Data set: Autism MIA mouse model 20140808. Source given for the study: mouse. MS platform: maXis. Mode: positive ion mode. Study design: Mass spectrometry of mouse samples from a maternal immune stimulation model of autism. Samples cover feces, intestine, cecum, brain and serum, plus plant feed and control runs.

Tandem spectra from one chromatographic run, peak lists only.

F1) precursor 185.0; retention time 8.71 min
#1 51.0/223
#2 68.0/236
#3 75.0/253
#4 99.0/197
#5 99.0/210
#6 105.0/249
#7 107.0/454
#8 107.5/244
#9 110.9/223
#10 115.9/189
#11 116.0/999
#12 116.5/257
#13 120.0/223
#14 125.0/836
#15 127.9/249
#16 133.9/279
#17 134.0/960
#18 134.5/249
#19 134.9/330
#20 135.0/274
#21 138.8/266
#22 139.0/232
#23 142.0/575
#24 143.0/712
#25 144.0/206
#26 144.0/197
#27 148.9/197
#28 155.1/223
#29 158.9/240
#30 164.0/210
#31 165.1/223
#32 166.0/219
#33 171.0/219
#34 173.0/236
#35 183.0/197
#36 185.0/360

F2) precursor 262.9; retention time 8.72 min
#1 64.7/328
#2 164.0/304
#3 164.1/351
#4 164.5/421
#5 170.0/500
#6 173.0/328
#7 180.6/382
#8 183.0/343
#9 183.0/905
#10 187.0/312
#11 191.4/406
#12 195.9/312
#13 198.9/695
#14 199.9/382
#15 200.9/312
#16 205.3/406
#17 216.9/320
#18 219.0/468
#19 220.9/304
#20 221.0/343
#21 221.1/320
#22 226.9/624
#23 233.0/421
#24 233.9/484
#25 234.9/804
#26 238.9/468
#27 239.0/351
#28 244.9/999
#29 245.0/429
#30 245.4/320
#31 246.9/500
#32 254.0/351
#33 260.9/336
#34 261.1/414
#35 262.9/375
#36 263.0/367

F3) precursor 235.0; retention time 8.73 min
#1 113.1/209
#2 145.0/168
#3 149.1/175
#4 155.0/265
#5 172.9/205
#6 177.9/168
#7 180.1/183
#8 182.9/201
#9 183.0/194
#10 183.5/168
#11 186.9/198
#12 191.9/276
#13 193.9/168
#14 195.7/171
#15 196.5/179
#16 196.9/209
#17 196.9/190
#18 198.9/693
#19 200.6/198
#20 203.9/183
#21 206.4/224
#22 209.1/220
#23 210.0/179
#24 211.0/183
#25 213.0/336
#26 213.1/171
#27 213.9/209
#28 214.4/201
#29 215.0/320
#30 215.1/242
#31 216.9/515
#32 218.9/186
#33 221.9/179
#34 222.9/257
#35 231.5/246
#36 235.0/999

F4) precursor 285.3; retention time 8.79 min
#1 50.6/438
#2 101.1/622
#3 104.1/479
#4 112.9/612
#5 123.1/367
#6 163.5/387
#7 186.9/398
#8 194.0/560
#9 202.9/550
#10 212.9/999
#11 216.9/398
#12 218.9/418
#13 224.9/550
#14 226.4/449
#15 226.9/449
#16 226.9/489
#17 228.9/479
#18 230.9/469
#19 235.3/601
#20 242.9/428
#21 243.9/367
#22 244.9/438
#23 245.9/489
#24 253.1/357
#25 256.9/367
#26 258.4/428
#27 258.9/428
#28 259.9/510
#29 260.9/642
#30 262.9/347
#31 263.9/377
#32 265.0/540
#33 270.4/520
#34 278.9/489
#35 282.9/449
#36 285.3/968

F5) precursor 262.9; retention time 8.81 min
#1 101.1/366
#2 135.0/320
#3 135.0/307
#4 137.4/372
#5 144.0/398
#6 164.9/333
#7 171.0/353
#8 173.0/372
#9 178.9/287
#10 183.0/320
#11 198.9/346
#12 200.9/405
#13 215.9/327
#14 219.0/287
#15 220.6/320
#16 221.1/340
#17 221.9/313
#18 224.0/353
#19 226.9/588
#20 233.0/274
#21 234.4/379
#22 234.9/287
#23 235.4/307
#24 236.0/333
#25 236.9/353
#26 239.4/274
#27 240.4/300
#28 242.9/287
#29 244.9/999
#30 245.3/431
#31 245.9/333
#32 246.9/346
#33 248.9/385
#34 253.0/300
#35 261.0/274
#36 262.9/398

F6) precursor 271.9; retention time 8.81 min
#1 51.4/377
#2 58.3/560
#3 109.1/550
#4 115.0/336
#5 118.9/387
#6 132.9/377
#7 133.0/408
#8 139.0/550
#9 176.6/459
#10 181.9/387
#11 195.5/428
#12 198.9/398
#13 200.9/408
#14 202.5/550
#15 202.9/428
#16 214.9/520
#17 224.9/469
#18 226.9/398
#19 229.9/408
#20 233.9/459
#21 234.9/418
#22 235.9/377
#23 236.9/479
#24 237.4/540
#25 238.4/479
#26 242.9/459
#27 244.9/377
#28 246.9/581
#29 250.9/703
#30 251.9/398
#31 253.9/398
#32 260.9/999
#33 261.9/612
#34 266.9/398
#35 269.9/428
#36 270.2/418

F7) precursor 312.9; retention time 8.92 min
#1 130.0/217
#2 197.9/265
#3 202.9/287
#4 213.3/323
#5 223.1/221
#6 224.4/261
#7 244.4/239
#8 252.9/243
#9 255.0/261
#10 258.9/597
#11 258.9/270
#12 261.4/230
#13 262.4/234
#14 264.4/243
#15 264.9/248
#16 269.0/239
#17 272.4/221
#18 276.9/513
#19 278.9/300
#20 279.9/230
#21 281.9/270
#22 286.9/239
#23 290.9/279
#24 291.4/464
#25 291.4/221
#26 291.9/256
#27 293.9/292
#28 294.9/999
#29 295.2/225
#30 295.6/217
#31 295.9/310
#32 296.9/318
#33 297.9/265
#34 299.9/544
#35 308.9/225
#36 312.9/561

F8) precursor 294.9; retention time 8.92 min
#1 101.9/500
#2 120.7/424
#3 134.9/377
#4 153.1/443
#5 156.9/320
#6 185.9/415
#7 196.9/349
#8 197.9/452
#9 199.9/415
#10 212.9/452
#11 220.9/462
#12 234.9/999
#13 235.9/424
#14 236.9/320
#15 242.9/424
#16 243.0/405
#17 243.4/358
#18 244.4/481
#19 254.9/434
#20 255.7/565
#21 265.9/386
#22 267.7/537
#23 267.9/500
#24 269.9/405
#25 273.9/386
#26 275.9/349
#27 276.9/349
#28 278.9/500
#29 279.4/490
#30 283.6/377
#31 288.9/509
#32 291.9/358
#33 292.9/415
#34 294.9/547
#35 294.9/763
#36 295.2/386

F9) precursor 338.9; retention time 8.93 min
#1 160.9/426
#2 213.9/583
#3 233.9/472
#4 253.8/611
#5 259.3/426
#6 260.8/333
#7 261.6/380
#8 261.9/685
#9 270.4/490
#10 272.9/324
#11 278.9/324
#12 279.9/361
#13 282.4/999
#14 282.9/361
#15 291.4/407
#16 292.9/370
#17 295.2/490
#18 296.9/555
#19 298.2/472
#20 298.9/342
#21 299.9/426
#22 300.4/361
#23 301.4/435
#24 305.9/361
#25 308.9/389
#26 311.9/500
#27 313.9/453
#28 314.9/398
#29 315.9/463
#30 318.9/435
#31 318.9/518
#32 320.9/472
#33 322.9/398
#34 323.9/370
#35 323.9/481
#36 328.9/426

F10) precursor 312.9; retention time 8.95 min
#1 48.8/214
#2 50.3/196
#3 76.3/210
#4 85.4/251
#5 185.9/233
#6 215.9/283
#7 220.9/233
#8 222.9/196
#9 233.4/255
#10 236.9/255
#11 239.3/237
#12 241.3/242
#13 241.9/201
#14 242.9/246
#15 249.9/210
#16 252.3/210
#17 258.9/338
#18 259.9/233
#19 263.4/301
#20 268.5/306
#21 270.9/224
#22 273.9/205
#23 276.9/493
#24 277.9/205
#25 278.9/338
#26 282.9/269
#27 286.9/219
#28 291.4/274
#29 291.9/265
#30 292.9/233
#31 294.9/999
#32 296.9/210
#33 297.9/205
#34 299.9/260
#35 300.4/365
#36 312.9/835

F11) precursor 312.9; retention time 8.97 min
#1 61.1/187
#2 66.1/191
#3 78.4/181
#4 108.1/161
#5 129.0/151
#6 133.3/204
#7 152.3/171
#8 175.4/243
#9 201.9/164
#10 211.2/151
#11 216.9/151
#12 236.9/155
#13 242.9/158
#14 247.8/194
#15 251.9/151
#16 254.9/210
#17 255.9/174
#18 258.9/292
#19 259.9/197
#20 261.4/197
#21 261.9/181
#22 271.9/164
#23 276.1/151
#24 276.9/358
#25 277.9/161
#26 283.9/194
#27 286.9/174
#28 286.9/181
#29 291.9/155
#30 292.9/174
#31 292.9/174
#32 294.9/999
#33 295.9/414
#34 300.4/168
#35 300.9/184
#36 312.9/532

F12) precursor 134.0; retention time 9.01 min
#1 70.8/188
#2 74.4/166
#3 98.0/416
#4 98.5/69
#5 105.0/210
#6 116.0/387
#7 116.1/166
#8 116.4/138
#9 116.9/145
#10 117.0/246
#11 117.2/72
#12 120.9/156
#13 125.0/416
#14 125.0/29
#15 133.8/188
#16 134.0/999
#17 134.0/170
#18 134.1/214
#19 134.1/188

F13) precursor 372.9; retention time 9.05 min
#1 138.0/305
#2 149.9/209
#3 156.6/175
#4 173.0/237
#5 175.0/243
#6 211.2/277
#7 222.7/220
#8 251.9/209
#9 254.1/203
#10 256.4/220
#11 285.9/237
#12 308.9/243
#13 318.8/418
#14 319.9/220
#15 320.9/203
#16 321.5/288
#17 331.5/248
#18 334.9/203
#19 336.7/237
#20 336.9/361
#21 337.9/271
#22 339.9/231
#23 346.4/215
#24 346.9/457
#25 348.9/198
#26 349.9/181
#27 353.9/231
#28 354.9/999
#29 355.9/299
#30 355.9/220
#31 356.9/271
#32 357.9/181
#33 364.9/186
#34 368.9/243
#35 369.4/203
#36 372.9/469

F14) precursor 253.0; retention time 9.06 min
#1 67.8/72
#2 74.2/69
#3 76.9/79
#4 111.7/75
#5 115.5/75
#6 126.4/75
#7 134.5/69
#8 138.3/73
#9 139.0/71
#10 147.7/71
#11 160.1/89
#12 164.0/65
#13 165.5/67
#14 166.0/80
#15 173.0/120
#16 173.5/88
#17 174.6/84
#18 175.0/76
#19 176.9/79
#20 198.9/378
#21 199.9/89
#22 209.6/77
#23 212.4/68
#24 213.9/113
#25 216.9/498
#26 217.9/72
#27 222.5/79
#28 231.0/69
#29 235.0/999
#30 236.0/182
#31 236.8/68
#32 236.9/115
#33 237.0/169
#34 242.4/69
#35 243.4/68
#36 253.0/317

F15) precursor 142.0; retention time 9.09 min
#1 69.3/132
#2 80.5/47
#3 95.1/405
#4 98.0/509
#5 102.0/368
#6 102.3/113
#7 112.0/528
#8 122.0/377
#9 126.0/424
#10 134.0/999

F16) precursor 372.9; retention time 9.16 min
#1 141.5/168
#2 181.0/198
#3 197.0/168
#4 212.1/247
#5 244.4/292
#6 246.9/228
#7 250.9/193
#8 276.9/173
#9 288.9/193
#10 292.9/237
#11 294.9/262
#12 300.4/193
#13 303.1/302
#14 306.9/223
#15 308.9/188
#16 313.9/198
#17 314.9/223
#18 319.4/218
#19 322.9/193
#20 324.0/272
#21 329.9/173
#22 330.4/203
#23 336.9/455
#24 337.9/223
#25 339.9/203
#26 350.9/252
#27 351.9/198
#28 353.4/193
#29 353.8/252
#30 354.8/173
#31 354.9/999
#32 355.9/173
#33 356.9/213
#34 363.4/321
#35 367.4/228
#36 372.9/381

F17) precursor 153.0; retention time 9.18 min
#1 52.3/299
#2 59.4/274
#3 104.0/85
#4 114.0/262
#5 116.9/231
#6 117.9/268
#7 123.0/323
#8 125.0/305
#9 127.0/317
#10 134.0/439
#11 134.9/999
#12 136.8/183
#13 139.5/165
#14 153.0/262

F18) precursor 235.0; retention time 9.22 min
#1 66.6/188
#2 107.5/145
#3 115.3/166
#4 136.0/178
#5 146.2/154
#6 146.4/215
#7 149.9/184
#8 152.9/151
#9 158.9/145
#10 160.0/197
#11 160.7/181
#12 160.9/160
#13 175.7/175
#14 182.9/172
#15 187.9/178
#16 192.0/157
#17 193.5/151
#18 193.9/145
#19 194.9/151
#20 198.9/390
#21 199.9/172
#22 203.5/203
#23 204.9/181
#24 205.0/145
#25 208.9/145
#26 211.0/191
#27 214.5/151
#28 216.9/350
#29 217.9/169
#30 219.9/154
#31 221.9/194
#32 223.4/145
#33 223.9/160
#34 230.1/151
#35 230.9/148
#36 235.0/999

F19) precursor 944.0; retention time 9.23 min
#1 105.7/52
#2 716.7/201
#3 719.0/57
#4 749.8/144
#5 764.7/100
#6 785.1/92
#7 802.4/79
#8 817.6/109
#9 852.1/214
#10 860.6/113
#11 893.1/31
#12 902.1/214
#13 909.6/153
#14 943.7/131
#15 944.0/999
#16 944.2/148

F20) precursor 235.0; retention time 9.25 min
#1 45.8/155
#2 74.1/161
#3 77.8/158
#4 107.3/167
#5 113.5/206
#6 119.3/161
#7 120.8/164
#8 153.0/176
#9 157.0/164
#10 162.9/173
#11 168.9/301
#12 173.5/158
#13 175.5/152
#14 176.9/236
#15 178.9/161
#16 179.9/221
#17 180.9/200
#18 195.9/164
#19 198.1/146
#20 198.9/379
#21 199.9/191
#22 202.5/164
#23 204.4/158
#24 209.4/158
#25 215.4/149
#26 216.9/850
#27 217.9/188
#28 221.9/179
#29 221.9/182
#30 226.0/164
#31 226.9/188
#32 227.9/158
#33 229.9/161
#34 230.9/155
#35 233.0/158
#36 234.9/999

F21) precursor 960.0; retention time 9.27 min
#1 521.0/43
#2 559.7/145
#3 746.2/236
#4 788.1/258
#5 799.6/97
#6 840.7/166
#7 845.6/215
#8 848.6/150
#9 893.6/59
#10 902.1/263
#11 907.1/161
#12 945.1/91
#13 950.4/64
#14 954.0/134
#15 958.0/210
#16 960.0/999
#17 960.1/145

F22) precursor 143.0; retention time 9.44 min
#1 90.5/149
#2 96.9/143
#3 98.0/149
#4 98.3/114
#5 104.0/149
#6 105.0/111
#7 107.0/256
#8 107.5/131
#9 112.0/134
#10 113.0/154
#11 116.0/312
#12 117.0/32
#13 118.6/47
#14 118.9/134
#15 125.0/420
#16 125.5/131
#17 125.8/119
#18 126.0/137
#19 133.9/41
#20 134.0/999
#21 134.5/146
#22 134.9/108
#23 135.0/146
#24 135.3/41
#25 135.7/67
#26 141.0/47
#27 142.9/154
#28 143.0/548

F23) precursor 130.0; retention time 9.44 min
#1 77.9/245
#2 88.9/943
#3 97.5/980
#4 98.5/735
#5 99.5/961
#6 103.1/961
#7 107.0/999
#8 110.3/754
#9 116.5/188
#10 116.9/961
#11 130.2/377

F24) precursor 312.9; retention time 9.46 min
#1 50.1/165
#2 106.2/253
#3 162.9/152
#4 207.5/180
#5 211.2/152
#6 213.1/217
#7 217.9/180
#8 219.3/180
#9 223.4/177
#10 228.9/217
#11 245.2/180
#12 248.9/169
#13 250.9/205
#14 254.9/189
#15 255.9/189
#16 258.9/842
#17 262.4/156
#18 263.9/160
#19 268.9/193
#20 269.9/177
#21 271.9/169
#22 273.9/160
#23 275.9/229
#24 276.9/999
#25 286.9/245
#26 290.0/197
#27 291.9/173
#28 294.9/630
#29 295.9/389
#30 296.0/189
#31 296.9/180
#32 296.9/193
#33 300.4/180
#34 301.4/233
#35 306.2/217
#36 312.9/441

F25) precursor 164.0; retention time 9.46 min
#1 71.4/46
#2 84.7/278
#3 85.2/128
#4 98.0/383
#5 107.0/506
#6 113.7/59
#7 115.0/187
#8 116.0/242
#9 116.5/306
#10 116.9/233
#11 117.0/297
#12 121.4/214
#13 122.0/228
#14 125.0/584
#15 125.5/287
#16 127.9/219
#17 130.5/301
#18 133.9/265
#19 134.0/689
#20 134.5/315
#21 134.9/192
#22 135.0/210
#23 135.1/50
#24 136.1/260
#25 136.9/187
#26 140.2/141
#27 143.0/999
#28 144.0/224
#29 146.0/237
#30 148.1/87
#31 153.0/210
#32 153.0/91
#33 154.3/246
#34 155.0/237
#35 164.0/260

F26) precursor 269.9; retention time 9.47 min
#1 48.0/297
#2 134.9/281
#3 153.0/297
#4 173.0/476
#5 174.7/375
#6 180.4/312
#7 180.9/304
#8 182.5/265
#9 196.9/226
#10 198.9/320
#11 198.9/273
#12 199.0/265
#13 201.5/382
#14 212.0/234
#15 212.9/258
#16 213.9/297
#17 215.0/421
#18 226.9/226
#19 227.2/219
#20 230.6/234
#21 230.9/999
#22 233.9/320
#23 235.0/406
#24 237.9/351
#25 239.9/343
#26 242.4/328
#27 242.9/265
#28 246.9/289
#29 248.9/382
#30 248.9/336
#31 251.9/320
#32 252.4/437
#33 260.9/414
#34 261.4/406
#35 262.9/297
#36 266.4/281

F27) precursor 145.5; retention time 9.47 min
#1 64.8/147
#2 86.3/122
#3 89.0/120
#4 91.4/66
#5 98.0/147
#6 98.0/54
#7 98.5/108
#8 104.0/98
#9 104.0/27
#10 107.0/397
#11 107.0/169
#12 116.0/240
#13 116.5/132
#14 118.0/137
#15 119.4/113
#16 125.0/137
#17 125.0/353
#18 125.5/238
#19 130.0/247
#20 134.0/999
#21 134.1/56
#22 134.2/37
#23 134.9/37
#24 134.9/100
#25 135.0/56
#26 135.0/103
#27 138.9/135
#28 143.0/215
#29 143.1/47
#30 143.5/140
#31 144.0/140

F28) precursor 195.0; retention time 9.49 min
#1 64.0/344
#2 96.7/250
#3 98.0/270
#4 107.0/297
#5 111.8/290
#6 113.9/243
#7 116.9/270
#8 125.0/331
#9 125.0/290
#10 131.0/250
#11 132.9/358
#12 134.0/371
#13 134.9/283
#14 137.0/250
#15 139.0/391
#16 144.0/324
#17 153.0/641
#18 153.0/270
#19 154.9/257
#20 155.1/270
#21 157.0/999
#22 157.4/317
#23 160.0/263
#24 163.1/230
#25 165.0/297
#26 167.0/250
#27 168.1/297
#28 169.9/310
#29 171.0/358
#30 175.0/385
#31 175.4/297
#32 176.9/439
#33 177.8/297
#34 178.0/236
#35 180.0/304
#36 194.9/263

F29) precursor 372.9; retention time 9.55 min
#1 212.9/289
#2 255.9/194
#3 276.9/232
#4 277.0/208
#5 287.4/270
#6 290.9/185
#7 291.4/223
#8 298.9/237
#9 299.9/270
#10 302.6/189
#11 304.4/237
#12 306.9/246
#13 313.4/270
#14 316.9/189
#15 317.4/180
#16 318.0/308
#17 318.9/350
#18 320.4/237
#19 329.9/199
#20 330.0/241
#21 336.9/729
#22 340.0/180
#23 340.9/189
#24 341.4/218
#25 341.9/208
#26 344.9/180
#27 346.9/279
#28 347.9/170
#29 348.9/265
#30 349.4/270
#31 350.4/208
#32 354.9/999
#33 355.9/208
#34 356.9/251
#35 366.9/194
#36 372.9/336

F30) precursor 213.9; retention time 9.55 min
#1 89.0/122
#2 98.0/225
#3 105.0/117
#4 107.0/166
#5 116.0/169
#6 121.0/130
#7 121.9/115
#8 125.0/611
#9 125.0/125
#10 125.5/130
#11 126.0/176
#12 134.0/999
#13 134.5/139
#14 136.9/181
#15 139.0/134
#16 143.0/117
#17 143.0/281
#18 145.0/139
#19 146.0/122
#20 153.0/147
#21 153.3/130
#22 155.0/125
#23 164.0/213
#24 166.9/147
#25 167.9/122
#26 168.1/139
#27 168.9/125
#28 169.0/195
#29 173.0/132
#30 175.0/139
#31 180.0/127
#32 192.0/120
#33 192.9/122
#34 195.0/225
#35 200.9/117
#36 211.0/120

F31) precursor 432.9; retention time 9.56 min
#1 188.0/280
#2 272.9/269
#3 277.4/251
#4 282.9/169
#5 293.8/175
#6 295.4/210
#7 297.9/339
#8 310.9/269
#9 331.9/152
#10 336.9/205
#11 359.0/169
#12 361.9/275
#13 376.5/216
#14 377.4/228
#15 378.8/298
#16 378.8/210
#17 384.9/315
#18 386.9/175
#19 386.9/228
#20 388.9/292
#21 390.8/245
#22 391.8/216
#23 392.9/169
#24 393.8/210
#25 396.9/181
#26 398.8/169
#27 399.8/292
#28 407.8/216
#29 414.9/999
#30 415.8/456
#31 416.2/152
#32 416.8/315
#33 416.8/175
#34 420.5/152
#35 423.8/304
#36 432.9/327

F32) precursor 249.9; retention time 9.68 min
#1 49.7/99
#2 89.9/115
#3 115.5/91
#4 117.3/102
#5 126.1/99
#6 150.2/151
#7 155.0/125
#8 164.0/250
#9 164.0/123
#10 164.4/115
#11 165.0/136
#12 172.4/125
#13 173.9/107
#14 180.9/99
#15 180.9/97
#16 191.9/120
#17 194.9/133
#18 198.9/550
#19 203.1/104
#20 203.9/170
#21 207.1/117
#22 214.9/123
#23 216.9/423
#24 217.0/136
#25 217.0/133
#26 217.3/117
#27 217.9/107
#28 221.5/97
#29 229.4/110
#30 229.9/120
#31 230.9/110
#32 233.0/102
#33 234.9/999
#34 238.4/167
#35 241.9/123
#36 247.9/274

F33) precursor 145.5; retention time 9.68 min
#1 55.9/250
#2 59.5/230
#3 63.2/210
#4 89.0/250
#5 98.0/515
#6 104.0/185
#7 105.3/235
#8 106.0/155
#9 106.8/60
#10 107.0/544
#11 107.9/260
#12 108.0/310
#13 109.9/255
#14 115.9/215
#15 116.0/624
#16 116.4/115
#17 117.0/240
#18 122.0/145
#19 125.0/989
#20 126.0/335
#21 126.0/290
#22 126.8/170
#23 127.6/90
#24 129.0/240
#25 130.0/310
#26 133.8/270
#27 134.0/999
#28 134.3/80
#29 134.5/280
#30 134.5/275
#31 134.9/200
#32 135.0/370
#33 136.5/300
#34 140.0/195
#35 143.0/455
#36 144.0/345

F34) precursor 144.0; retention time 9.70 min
#1 54.8/189
#2 65.1/178
#3 79.4/196
#4 80.2/141
#5 83.9/174
#6 85.2/196
#7 88.3/137
#8 98.0/233
#9 98.0/233
#10 105.9/185
#11 107.0/240
#12 107.5/178
#13 107.9/63
#14 114.0/144
#15 116.0/377
#16 116.9/159
#17 117.0/141
#18 124.9/200
#19 125.0/189
#20 128.1/33
#21 134.0/999
#22 134.1/30
#23 134.4/59
#24 134.9/215
#25 135.3/70
#26 135.7/48
#27 135.9/81
#28 136.2/44
#29 138.9/192
#30 140.9/44
#31 144.0/178

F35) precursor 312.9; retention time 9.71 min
#1 96.2/176
#2 110.7/172
#3 167.2/180
#4 220.3/217
#5 227.2/246
#6 233.9/209
#7 236.5/184
#8 242.9/184
#9 247.9/172
#10 256.9/156
#11 258.9/172
#12 259.9/352
#13 260.9/237
#14 262.4/209
#15 266.4/209
#16 266.9/180
#17 267.0/160
#18 268.3/172
#19 270.9/176
#20 271.9/209
#21 276.9/274
#22 278.9/172
#23 281.9/233
#24 282.4/164
#25 286.9/164
#26 290.9/246
#27 291.9/180
#28 294.9/999
#29 295.0/180
#30 295.9/156
#31 296.9/205
#32 306.9/197
#33 311.1/156
#34 311.4/164
#35 312.9/156
#36 312.9/659

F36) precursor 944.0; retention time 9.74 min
#1 455.4/66
#2 652.7/105
#3 667.1/44
#4 774.2/100
#5 812.0/88
#6 868.0/71
#7 876.8/24
#8 878.6/125
#9 892.6/42
#10 900.5/73
#11 927.7/20
#12 933.3/22
#13 944.0/999
#14 944.3/61

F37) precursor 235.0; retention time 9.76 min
#1 63.7/189
#2 107.0/193
#3 115.9/180
#4 125.3/201
#5 134.0/214
#6 135.0/206
#7 138.8/201
#8 144.7/266
#9 148.1/223
#10 148.9/249
#11 158.0/193
#12 160.1/193
#13 163.8/180
#14 168.3/201
#15 173.9/206
#16 185.0/180
#17 189.0/223
#18 191.9/424
#19 192.1/197
#20 192.9/219
#21 194.9/193
#22 198.9/918
#23 201.9/219
#24 203.4/223
#25 203.9/283
#26 204.0/223
#27 204.9/197
#28 205.9/236
#29 211.4/223
#30 214.4/210
#31 215.0/201
#32 216.9/536
#33 217.9/201
#34 225.0/189
#35 235.0/999
#36 235.0/180

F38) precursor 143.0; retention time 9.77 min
#1 61.5/173
#2 88.9/160
#3 94.2/229
#4 98.0/450
#5 99.5/117
#6 104.0/134
#7 106.9/52
#8 107.0/225
#9 108.1/52
#10 116.0/156
#11 125.0/593
#12 125.0/195
#13 125.2/87
#14 126.0/216
#15 127.0/104
#16 130.1/147
#17 134.0/964
#18 134.9/238
#19 135.2/177
#20 136.5/182
#21 136.6/35
#22 136.6/43
#23 136.7/156
#24 138.9/203
#25 143.0/999

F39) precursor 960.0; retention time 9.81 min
#1 523.9/82
#2 773.1/131
#3 774.6/104
#4 784.7/86
#5 796.2/61
#6 812.2/76
#7 842.9/110
#8 845.1/89
#9 846.6/128
#10 851.1/144
#11 870.6/76
#12 879.1/76
#13 896.6/98
#14 913.1/98
#15 922.0/49
#16 947.0/49
#17 950.9/89
#18 958.0/107
#19 959.6/95
#20 960.0/999

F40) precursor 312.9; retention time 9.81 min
#1 120.0/212
#2 129.2/201
#3 179.0/148
#4 189.6/180
#5 201.9/162
#6 235.6/198
#7 241.3/152
#8 253.9/148
#9 257.0/134
#10 258.9/141
#11 259.9/148
#12 261.8/184
#13 261.9/219
#14 262.4/162
#15 267.9/251
#16 268.5/176
#17 269.9/194
#18 271.9/169
#19 274.9/134
#20 276.9/794
#21 277.9/166
#22 278.9/176
#23 287.9/131
#24 288.9/152
#25 289.0/240
#26 293.9/131
#27 294.9/999
#28 296.9/191
#29 298.9/134
#30 299.9/297
#31 300.9/155
#32 301.9/219
#33 302.0/176
#34 309.4/169
#35 311.1/152
#36 312.9/543
